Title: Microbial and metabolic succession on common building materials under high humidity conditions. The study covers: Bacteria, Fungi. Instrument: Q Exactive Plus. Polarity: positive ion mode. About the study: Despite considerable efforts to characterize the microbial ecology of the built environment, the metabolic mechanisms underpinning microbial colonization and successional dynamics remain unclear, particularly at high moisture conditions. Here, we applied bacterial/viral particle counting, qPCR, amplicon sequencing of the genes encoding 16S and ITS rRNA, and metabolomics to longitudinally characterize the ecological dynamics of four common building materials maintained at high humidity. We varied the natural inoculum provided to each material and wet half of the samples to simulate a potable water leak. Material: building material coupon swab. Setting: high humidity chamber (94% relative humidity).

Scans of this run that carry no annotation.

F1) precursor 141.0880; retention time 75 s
56.965 7
82.014 100
83.015 10
100.024 87
100.991 10
101.025 9
113.964 5
118.035 9
119.002 3
119.019 3

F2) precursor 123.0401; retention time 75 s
56.965 5
68.983 44
69.983 4
70.013 5
79.018 14
82.014 4
86.993 100
87.994 9
88.023 6
100.024 4
105.003 47
106.004 4

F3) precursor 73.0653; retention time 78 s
50.639 3
55.055 30
56.898 3
56.965 100
60.265 3
64.086 4
73.065 40

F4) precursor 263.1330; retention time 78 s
84.960 7
131.019 27
145.034 13
149.029 5
157.034 3
163.044 3
187.081 100
188.083 9
190.989 13
200.922 5
205.092 71
206.094 7
217.004 30
217.073 3
218.005 3
221.068 3
235.015 10
244.913 6
245.000 3

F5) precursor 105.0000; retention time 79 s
56.966 5
60.081 22
61.085 3
68.983 73
69.983 5
86.993 100
87.994 7
105.003 33

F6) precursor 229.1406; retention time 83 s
68.912 1
72.921 2
84.960 1
95.086 2
103.024 2
105.034 16
111.081 1
131.019 24
132.019 16
133.016 11
142.086 2
149.029 9
150.030 3
151.038 38
177.097 4
187.081 25
188.082 33
189.078 14
205.092 21
206.093 25
207.089 15
229.138 100

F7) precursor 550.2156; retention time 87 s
73.047 21
91.058 4
149.045 51
167.055 21
209.011 4
221.084 91
222.085 8
225.042 59
226.043 5
227.022 21
229.001 4
239.094 100
240.095 10
281.051 20
295.104 9
299.061 41
300.063 7

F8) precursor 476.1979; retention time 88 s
73.047 33
91.058 8
149.045 93
160.116 4
166.966 4
167.055 45
209.012 5
221.084 86
222.085 8
225.042 100
226.043 6
227.021 34
239.094 65
240.097 8
268.979 4
281.050 32
295.104 21
299.061 72
300.061 15
313.768 4
369.119 6
403.024 5

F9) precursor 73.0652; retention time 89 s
51.162 7
51.502 7
52.355 8
55.055 91
56.050 9
56.965 37
57.140 9
73.065 100

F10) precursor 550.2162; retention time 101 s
73.047 14
90.022 5
91.058 7
148.812 7
149.045 52
167.055 34
221.084 95
225.042 59
227.022 41
237.929 6
239.094 100
240.095 7
281.050 24
299.061 39
306.037 7
455.755 9
535.047 7

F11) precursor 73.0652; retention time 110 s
50.639 5
55.055 37
56.050 8
63.900 5
68.863 5
69.874 5
70.080 6
73.065 100

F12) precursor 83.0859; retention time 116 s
55.055 100
80.009 7

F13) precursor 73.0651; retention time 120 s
51.899 5
52.443 5
55.055 49
55.392 4
56.050 11
56.679 5
60.267 5
62.562 5
65.061 4
73.065 100

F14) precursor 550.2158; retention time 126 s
72.005 6
73.047 13
90.021 7
91.058 7
120.008 7
149.045 59
167.056 13
221.084 78
225.042 61
227.024 12
238.040 7
239.094 100
281.051 12
299.063 40

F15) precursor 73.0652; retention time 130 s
50.901 9
53.350 10
54.647 11
55.055 76
56.050 13
61.731 10
70.334 12
70.926 12
73.065 100

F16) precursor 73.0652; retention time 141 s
50.639 6
54.201 4
55.055 63
56.050 9
57.034 5
59.262 5
73.065 100

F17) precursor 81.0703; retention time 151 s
59.895 4
79.055 63
81.070 100

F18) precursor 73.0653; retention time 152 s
55.055 55
56.050 9
56.487 7
60.379 7
62.613 7
73.065 100

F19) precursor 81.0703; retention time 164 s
71.043 3
72.921 5
79.055 73
81.070 100

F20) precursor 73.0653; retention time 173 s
52.489 14
55.055 40
55.630 15
73.065 100

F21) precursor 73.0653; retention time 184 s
50.638 14
55.055 24
55.563 15
56.050 15
60.824 16
73.065 100

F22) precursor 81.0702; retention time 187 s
53.039 4
79.055 70
81.070 100

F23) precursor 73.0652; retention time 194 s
53.699 8
55.055 76
56.050 17
61.062 9
66.923 9
73.065 100

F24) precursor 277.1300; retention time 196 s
105.019 4
114.092 5
115.039 16
129.018 18
133.049 9
157.049 100

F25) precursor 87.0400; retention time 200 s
56.965 17
59.050 82
70.066 100

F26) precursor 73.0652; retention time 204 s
51.245 10
55.055 59
70.686 10
73.065 100

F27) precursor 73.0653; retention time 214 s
51.191 6
55.055 75
60.369 7
73.065 100

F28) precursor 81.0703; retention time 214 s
68.906 5
72.918 7
79.055 56
81.070 100

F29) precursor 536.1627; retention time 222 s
67.982 8
72.920 7
73.047 8
90.025 8
149.045 38
167.055 18
239.095 8
281.051 35
299.060 100
344.977 16
413.705 9

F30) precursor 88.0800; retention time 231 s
56.965 18
61.029 50
70.065 98
72.045 100

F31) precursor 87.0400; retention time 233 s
56.965 21
59.050 36
60.081 19
70.066 100

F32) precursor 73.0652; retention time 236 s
53.039 6
53.412 4
55.055 58
56.050 10
56.661 4
60.801 5
63.769 4
65.410 4
73.065 100

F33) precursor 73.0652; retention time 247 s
50.639 6
53.415 7
55.055 73
56.050 14
65.012 6
73.065 100

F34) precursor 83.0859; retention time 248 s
51.076 6
55.055 100
74.102 6
78.930 9
83.086 8

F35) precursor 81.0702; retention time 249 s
53.039 4
59.931 3
79.055 60
81.070 100

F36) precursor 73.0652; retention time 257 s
50.640 7
51.610 7
55.055 59
56.050 11
73.065 100

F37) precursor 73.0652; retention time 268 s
53.003 5
53.039 8
55.055 62
56.050 5
57.991 5
73.065 100

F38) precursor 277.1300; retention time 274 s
105.018 4
114.091 5
115.039 17
129.018 19
133.049 8
139.002 3
157.049 100
158.053 6

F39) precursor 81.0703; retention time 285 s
63.960 4
72.920 5
79.055 62
81.070 100

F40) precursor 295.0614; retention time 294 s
105.018 3
115.038 18
129.018 22
133.050 3
149.023 15
157.049 100
158.053 11
191.036 6

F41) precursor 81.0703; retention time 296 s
79.055 64
81.070 100

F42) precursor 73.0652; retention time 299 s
55.055 81
73.065 100

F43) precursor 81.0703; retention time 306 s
79.055 77
81.070 100

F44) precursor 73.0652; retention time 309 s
51.392 6
55.055 72
55.358 7
56.050 11
57.625 7
69.832 7
71.288 6
73.065 100

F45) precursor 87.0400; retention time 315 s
56.965 10
59.050 72
64.927 10
70.066 100

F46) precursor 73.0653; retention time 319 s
51.501 11
55.055 70
57.759 8
60.392 8
68.016 9
70.780 12
73.065 100

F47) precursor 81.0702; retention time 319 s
65.090 3
79.055 74
81.070 100

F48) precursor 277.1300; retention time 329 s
105.018 5
111.008 3
114.092 4
115.039 18
129.018 17
133.049 12
139.002 4
157.049 100
158.052 5

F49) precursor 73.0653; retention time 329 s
51.482 5
52.081 6
55.055 74
56.050 14
57.949 7
73.065 100

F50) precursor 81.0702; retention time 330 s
65.994 4
72.918 4
79.055 72
81.070 100

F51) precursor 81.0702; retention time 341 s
79.055 70
81.070 100

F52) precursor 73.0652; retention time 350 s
51.499 4
55.055 61
56.050 10
63.886 5
73.065 100

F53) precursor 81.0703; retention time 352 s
72.906 4
72.920 4
79.055 77
81.070 100

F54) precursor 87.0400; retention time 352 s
59.050 61
70.066 100
70.069 16

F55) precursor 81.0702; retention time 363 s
79.055 63
81.070 100

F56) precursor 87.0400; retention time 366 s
59.050 64
63.978 15
70.066 100

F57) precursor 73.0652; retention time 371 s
55.055 68
56.050 9
57.070 11
59.050 5
73.065 100

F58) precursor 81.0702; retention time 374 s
55.903 6
79.055 60
81.070 100

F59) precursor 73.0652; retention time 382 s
55.055 65
56.050 15
62.363 7
62.964 5
65.024 5
67.448 6
73.065 100

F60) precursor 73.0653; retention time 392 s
52.827 6
55.055 64
56.050 12
60.263 6
73.065 100

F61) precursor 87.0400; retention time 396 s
56.965 21
59.050 87
70.066 100

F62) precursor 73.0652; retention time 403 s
53.039 5
55.055 42
56.050 6
66.057 5
69.354 5
71.341 5
73.065 100

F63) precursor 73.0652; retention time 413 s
55.055 57
56.050 16
62.822 8
73.065 100
